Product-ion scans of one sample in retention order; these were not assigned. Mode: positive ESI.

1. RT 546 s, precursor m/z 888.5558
123.114	5
156.098	6
159.118	5
184.073	100
185.078	7
186.079	6
203.176	5
267.999	9
269.011	6
277.222	5
284.004	10
284.998	8
322.014	8
323.986	5
340.290	6
341.302	10
628.536	12
654.495	5
703.385	5
770.420	7
808.568	7
833.635	5
872.540	5
886.545	5

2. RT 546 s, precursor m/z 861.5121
81.069	3
95.089	4
107.084	3
155.084	3
159.116	2
184.072	100
185.075	8
186.019	2
205.194	3
207.990	3
209.128	4
228.178	3
268.003	9
283.999	12
288.239	3
305.985	2
385.273	4
386.271	6
490.234	4
506.318	3
515.342	2
560.264	3
577.505	3
672.508	8
673.505	10
674.512	3
812.528	3
858.588	7

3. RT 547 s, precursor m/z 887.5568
121.101	5
179.141	5
184.073	100
203.177	5
240.021	6
267.265	6
267.965	6
284.002	8
285.008	5
305.982	5
306.019	5
341.305	15
571.505	5
603.531	5
611.475	5
627.530	25
885.592	5

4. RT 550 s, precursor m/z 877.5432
104.104	13
176.127	6
184.073	100
185.062	8
185.082	7
186.075	14
207.998	46
267.978	7
268.007	17
270.012	8
283.998	53
284.998	8
305.981	4
324.027	4
325.004	7
341.304	5
478.331	6
577.516	7
578.254	4
578.510	5
589.429	4
672.509	4
693.479	7
771.406	4
776.337	4
856.581	6
874.475	5
874.571	10

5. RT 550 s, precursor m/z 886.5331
95.085	5
104.104	8
111.123	5
184.073	100
185.072	18
221.075	8
241.192	6
248.956	6
268.004	8
281.954	6
284.002	6
297.026	5
303.962	7
305.975	21
310.018	6
341.313	12
403.043	6
550.263	6
553.444	6
587.466	9
589.499	6
603.532	8
604.546	6
627.528	21
796.426	6
797.429	6
883.505	6

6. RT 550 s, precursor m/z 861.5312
105.066	4
147.115	4
155.012	3
184.072	100
185.075	11
186.013	3
201.151	3
208.000	5
228.137	3
268.006	12
281.997	4
283.010	6
283.995	22
284.991	5
310.010	5
322.016	4
387.286	6
590.284	3
602.530	3
671.493	6
672.518	10
673.496	13
745.479	4
859.565	3

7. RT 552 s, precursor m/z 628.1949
149.047	9
167.057	11
169.058	8
175.149	6
208.021	7
223.063	86
224.063	17
225.044	36
226.033	7
281.049	18
282.048	7
285.014	46
286.010	7
297.096	7
299.061	74
300.056	19
301.059	7
303.028	7
341.019	17
342.012	8
355.069	100
356.070	49
357.067	22
359.030	16
371.099	35
373.099	10
374.095	7
429.077	11

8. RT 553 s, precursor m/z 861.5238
107.090	4
130.087	4
133.104	6
143.084	4
165.084	4
171.119	5
172.128	6
184.031	5
184.073	100
185.080	14
191.180	4
202.164	4
235.096	3
236.083	4
265.996	4
268.001	11
283.999	20
376.263	4
385.269	5
386.279	6
671.501	6
672.509	7
673.509	4
674.505	4
783.471	3
857.571	5
858.592	6
859.584	5

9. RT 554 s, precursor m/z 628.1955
167.056	14
185.075	6
223.062	49
225.041	33
226.049	9
267.000	11
281.048	13
285.008	44
286.008	6
287.003	7
297.083	6
299.061	51
300.070	11
301.048	8
303.051	6
341.017	6
355.067	100
356.073	31
357.060	13
358.074	5
359.029	24
360.035	5
361.029	6
371.099	13
372.097	8
373.082	5
374.076	5
431.091	4

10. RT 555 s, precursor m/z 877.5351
104.105	6
121.106	5
159.081	5
184.074	100
185.079	7
207.998	55
268.001	34
269.001	5
282.007	7
283.949	8
283.997	39
285.001	8
286.042	5
293.976	5
295.234	7
305.979	6
322.000	5
322.029	10
324.992	5
340.299	5
385.272	6
516.471	4
525.250	4
577.513	10
578.508	4
693.507	9
819.462	5
842.486	7

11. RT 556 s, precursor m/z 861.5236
86.096	4
91.054	5
99.082	4
109.104	5
119.084	5
143.078	5
172.123	8
177.136	5
184.072	100
185.068	11
186.066	9
224.057	5
265.999	6
268.008	7
269.224	5
283.016	4
283.998	29
305.972	6
322.012	7
324.026	4
341.292	4
367.253	5
386.279	7
544.223	4
577.513	5
578.522	6
672.501	14
673.505	8

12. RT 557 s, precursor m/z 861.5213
86.095	4
99.077	4
105.063	4
106.077	5
152.099	4
156.008	5
184.071	100
185.082	7
207.998	6
247.198	3
255.176	3
265.984	4
269.005	4
283.995	17
285.992	5
311.931	4
313.214	4
323.009	4
341.305	6
385.268	5
386.266	5
577.512	7
578.514	6
672.502	20
673.515	6
675.508	5
859.587	4

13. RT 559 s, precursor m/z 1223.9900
423.322	100
424.328	26
425.325	4
441.292	3
441.334	20
442.339	5
464.344	2
823.670	12
824.671	10

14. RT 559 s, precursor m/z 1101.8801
162.139	3
179.182	4
204.097	5
311.226	3
369.348	41
370.352	24
371.362	5
372.346	3
556.526	6
557.547	3
701.460	7
701.549	100
702.423	5
702.551	52
703.552	15
704.558	6
1098.892	4

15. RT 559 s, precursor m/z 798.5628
184.072	100
185.080	4
186.079	2
401.339	79
402.343	12
798.557	3

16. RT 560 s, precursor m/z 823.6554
184.073	100
185.075	5
186.078	3
423.323	69
424.327	13
425.327	4
441.332	13
479.347	2
819.586	2

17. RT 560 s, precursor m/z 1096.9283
121.102	3
141.087	3
147.113	4
212.148	3
261.261	3
287.292	2
293.208	12
294.216	6
311.215	8
312.229	3
369.351	100
370.351	29
371.354	7
556.551	3
701.425	2
701.549	18

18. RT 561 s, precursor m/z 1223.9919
423.320	100
424.323	31
425.325	6
441.328	15
442.336	5
823.654	14
824.657	10
825.660	3

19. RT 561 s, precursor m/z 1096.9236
135.113	2
141.028	2
161.125	2
175.128	2
208.085	2
217.198	2
257.225	4
293.212	11
294.224	2
311.220	8
369.352	100
370.355	29
371.355	6
401.359	2
496.361	2
701.536	13
702.558	3

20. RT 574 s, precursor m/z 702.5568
125.001	2
175.144	3
184.074	100
185.076	3
333.204	20
334.206	6
369.351	3
370.339	2
702.546	7

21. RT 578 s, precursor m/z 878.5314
86.097	5
95.084	5
104.109	8
129.052	6
147.076	6
184.073	100
207.997	29
256.264	5
266.010	8
268.005	31
277.215	5
283.008	5
284.000	62
303.994	7
322.010	10
335.123	5
361.283	7
393.302	5
522.242	5
540.154	5
562.260	7
577.527	15
578.253	12
578.514	11
603.545	9
623.496	9
860.513	6
873.477	6

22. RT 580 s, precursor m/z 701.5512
86.097	3
109.102	3
110.102	3
135.119	3
147.120	6
184.074	100
201.168	2
219.212	4
227.012	2
233.228	2
243.212	3
333.165	5
333.206	48
334.205	11
360.317	4
369.354	4
370.357	4
371.343	3
701.547	13

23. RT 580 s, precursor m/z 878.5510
119.080	4
120.967	10
121.107	6
123.113	5
184.072	100
191.925	4
193.118	5
207.997	25
217.108	5
267.998	23
269.003	5
280.918	5
282.003	5
283.999	38
285.002	4
305.966	8
326.008	6
331.158	5
362.997	5
419.063	5
538.523	9
556.534	9
576.155	4
577.478	5
577.536	7
578.514	15
623.503	5
760.547	9

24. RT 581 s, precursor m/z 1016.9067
147.115	7
149.135	3
159.067	2
165.166	4
175.151	2
189.135	2
189.161	5
201.164	2
211.135	2
233.183	3
243.205	6
249.260	2
287.292	2
293.213	30
294.194	2
294.222	8
295.220	4
299.284	3
311.223	6
369.290	4
369.352	100
370.299	2
370.359	24
386.353	3
711.436	2

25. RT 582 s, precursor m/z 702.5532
125.002	3
136.118	2
147.116	6
149.129	2
162.140	3
167.177	2
184.074	100
185.076	8
207.088	2
223.061	4
333.204	42
334.210	11
355.068	2
357.076	2
369.352	2

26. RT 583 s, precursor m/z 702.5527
120.092	2
125.001	4
149.044	3
184.072	100
185.079	7
223.062	11
224.060	2
282.047	3
285.011	7
285.989	3
297.081	4
299.061	14
300.064	4
333.203	45
334.200	7
341.021	3
355.071	18
356.070	10
357.067	4
359.032	10
369.358	5
371.104	3
372.096	3
429.076	2
430.086	2
431.086	2
702.548	9

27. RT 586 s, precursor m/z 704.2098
125.000	6
149.045	8
167.053	14
184.072	100
223.062	34
224.061	5
225.041	29
239.094	7
285.010	14
297.082	6
299.059	33
300.059	19
333.205	63
334.211	13
335.219	9
341.020	6
342.020	6
355.071	61
356.071	24
357.066	24
359.032	22
360.033	7
371.099	22
373.092	9
429.088	12
431.085	13
701.544	10
702.544	10

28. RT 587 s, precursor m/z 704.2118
109.103	5
184.074	100
185.074	12
223.067	12
225.056	12
227.023	5
285.004	9
286.007	8
297.082	5
299.062	15
300.057	7
301.068	6
333.203	75
334.207	13
335.214	6
355.067	34
356.047	5
356.078	12
357.065	7
359.031	14
360.028	6
361.026	6
371.107	7
372.088	5
373.093	4
429.081	4
701.547	16
702.554	12

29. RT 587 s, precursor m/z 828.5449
93.067	3
103.041	4
104.104	4
107.087	5
111.118	4
116.065	5
121.090	4
129.060	4
131.081	4
143.089	5
145.108	5
146.985	4
151.073	4
159.122	6
184.071	100
185.081	7
187.145	6
197.111	4
203.158	3
203.185	8
268.214	4
361.274	21
369.336	4
374.267	5
623.495	5
647.377	4
647.504	24
648.518	5

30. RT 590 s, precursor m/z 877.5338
162.891	6
184.072	83
185.084	5
207.998	14
258.202	6
265.983	7
268.010	24
282.010	5
283.999	100
305.984	6
322.014	15
324.033	9
478.324	9
533.385	6
551.392	6
562.276	7
566.393	6
575.502	5
577.521	16
578.247	7
578.518	12
579.518	9
589.227	5
603.556	5
647.499	5
672.530	7
693.493	6
860.519	5

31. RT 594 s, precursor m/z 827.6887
107.084	5
184.033	5
184.074	100
185.073	6
186.054	4
203.181	4
230.125	4
337.267	4
361.268	5
374.230	4
374.263	7
425.278	4
425.341	39
426.066	5
426.342	12
647.513	12
670.509	4

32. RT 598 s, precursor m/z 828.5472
107.066	4
117.093	4
121.101	5
141.090	5
146.980	8
152.055	4
153.077	4
157.098	5
160.122	4
170.098	4
174.085	5
184.073	100
185.077	15
197.078	5
203.177	5
227.128	4
237.161	4
246.210	4
305.975	6
311.236	5
361.272	15
374.280	5
514.249	6
552.500	4
645.498	5
647.502	27
648.507	12
686.567	4

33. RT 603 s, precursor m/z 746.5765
107.082	10
174.140	5
184.073	100
185.069	6
187.147	5
339.290	8
369.351	12
384.329	5
385.233	7
385.288	7
452.272	5
483.343	5
602.528	6
605.550	22
606.543	8

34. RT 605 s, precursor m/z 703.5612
155.144	4
184.072	100
185.081	10
202.129	4
213.071	5
225.058	4
273.263	4
299.053	6
333.202	43
334.207	12
335.218	22
355.073	11
355.997	4
369.351	9
396.274	4
429.085	4
563.502	4
701.527	6
701.562	8

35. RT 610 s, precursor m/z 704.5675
109.096	6
135.116	6
137.139	6
161.138	6
184.033	10
184.073	100
186.061	5
223.067	7
333.197	24
335.217	25
336.226	6
355.069	19
356.061	8
369.345	9
702.545	14
704.557	12

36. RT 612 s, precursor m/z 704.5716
112.119	5
136.112	6
147.122	5
161.134	5
184.074	100
185.075	14
202.176	5
223.061	7
247.244	5
299.064	16
333.203	15
335.215	29
336.219	6
355.070	15
359.023	9
360.034	6
369.345	9
372.354	7
701.531	6
704.576	12

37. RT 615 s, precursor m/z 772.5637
86.094	2
149.066	3
151.027	2
175.142	3
184.074	100
185.073	8
189.125	2
205.078	2
223.059	9
225.041	2
281.194	2
285.006	5
297.003	2
299.058	6
313.268	2
351.241	2
355.072	20
359.033	6
361.279	4
370.386	3
371.103	10
383.335	4
400.998	2
421.293	2
429.098	4
445.124	3
768.440	2
772.556	3

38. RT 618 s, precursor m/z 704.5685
159.123	5
184.073	100
185.076	6
218.215	7
223.079	5
243.205	5
285.015	6
287.265	6
299.066	5
333.196	13
335.218	67
336.225	13
355.045	5
357.074	5
383.324	7
701.554	10
702.559	8

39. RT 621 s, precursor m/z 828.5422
184.073	100
185.078	9
215.175	5
265.984	6
268.012	6
270.956	6
317.118	6
361.268	9
367.256	7
369.350	8
390.156	6
647.510	15
648.494	7
648.533	5
650.650	7
689.569	5
828.539	15

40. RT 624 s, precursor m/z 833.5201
105.088	6
129.054	7
146.105	6
146.983	10
171.115	5
184.028	5
184.071	100
185.051	5
192.192	7
203.183	5
207.998	6
260.243	6
277.207	6
283.994	7
293.213	7
322.009	9
361.253	8
363.269	6
369.346	5
371.127	5
408.169	6
445.161	5
601.493	6
647.502	40
648.491	16
649.529	5
652.457	5
831.569	6

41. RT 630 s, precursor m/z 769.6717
107.084	4
120.965	7
121.101	4
123.115	5
135.113	5
139.137	5
145.104	11
151.147	5
155.105	6
163.150	5
184.034	6
184.074	100
185.081	7
229.000	6
250.246	8
279.187	5
283.128	5
293.213	9
339.290	6
340.301	6
369.354	13
383.325	9
493.412	4
494.377	7
577.504	5
578.529	11
626.459	6
627.539	5

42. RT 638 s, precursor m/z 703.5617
82.077	5
109.100	5
121.105	4
131.087	3
161.134	6
165.161	6
175.142	3
184.073	34
203.175	4
215.178	3
228.024	5
235.247	3
264.268	29
265.276	10
288.270	3
333.200	14
335.172	4
335.219	100
336.073	3
336.221	24
355.071	6
357.069	3
369.348	12
370.355	13
383.306	4
652.432	3
701.548	4
703.569	42

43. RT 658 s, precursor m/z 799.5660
104.102	5
119.088	5
135.114	8
149.136	7
173.134	5
184.075	100
185.085	4
205.200	5
223.983	4
262.256	5
265.140	4
285.148	6
293.201	6
334.199	5
367.323	4
369.352	13
467.362	9
617.519	7
625.529	5
643.519	6
799.570	29

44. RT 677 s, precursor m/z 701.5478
150.139	3
184.074	3
223.064	2
224.056	3
267.118	2
299.069	3
333.152	5
333.204	100
334.138	2
334.206	22
335.218	4
369.356	4
370.354	3
383.345	2
658.994	2
701.549	38

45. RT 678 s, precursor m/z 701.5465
95.088	2
109.099	3
117.070	2
136.117	2
155.107	2
161.136	3
184.047	3
184.076	4
187.056	3
195.103	2
195.983	2
211.025	2
229.000	2
287.002	2
297.078	2
333.202	100
334.140	3
334.207	27
335.212	2
355.064	2
359.019	2
369.347	4
370.355	2
371.354	2
701.546	50

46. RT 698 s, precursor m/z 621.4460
196.865	24
235.072	25
253.102	100
477.987	28
539.998	53
587.408	27
621.443	51

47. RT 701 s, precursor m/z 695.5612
162.141	8
203.173	6
237.229	7
369.350	12
370.366	7
383.288	10
383.328	100
384.265	6
384.335	35
421.046	5

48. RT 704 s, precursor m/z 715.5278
184.067	2
333.204	38
334.209	3
335.201	2
335.232	4
369.359	2
383.333	2
405.283	3
405.318	4
715.526	100

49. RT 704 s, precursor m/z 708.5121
130.992	5
383.330	5
439.196	8
440.207	7
495.263	88
496.274	18
497.272	5
547.132	5
551.231	5
551.326	76
552.269	6
552.328	18
553.332	5
607.388	100
608.388	48
609.392	10
663.384	10
663.450	68
664.387	6
664.451	30
665.459	18

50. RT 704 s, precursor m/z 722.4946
383.136	7
383.333	10
384.335	5
439.215	9
449.549	5
495.207	6
495.268	100
496.276	21
551.240	5
551.330	88
552.332	33
553.333	8
554.341	5
607.393	68
608.397	28
663.462	74
664.422	11
664.463	30
665.465	10
685.302	6
685.440	62
686.440	9
688.465	5
719.558	9
720.529	6

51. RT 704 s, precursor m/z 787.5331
122.097	5
123.095	5
124.088	100
125.089	13
126.089	2
128.108	2
137.133	3
146.979	3
184.073	95
185.077	2
421.171	3
495.256	9
550.346	2
551.335	4
552.333	7
607.389	14
608.404	6
609.415	2
663.460	8
664.455	8
665.433	2
665.498	3
783.544	3

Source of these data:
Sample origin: Mus musculus
Instrument: maXis
Study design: Blood samples from antibiotic-treated mice were profiled by mass spectrometry.
Method: maXis qTOF
Material: blood
Dataset: Antibiotic Mice blood 2.11.19
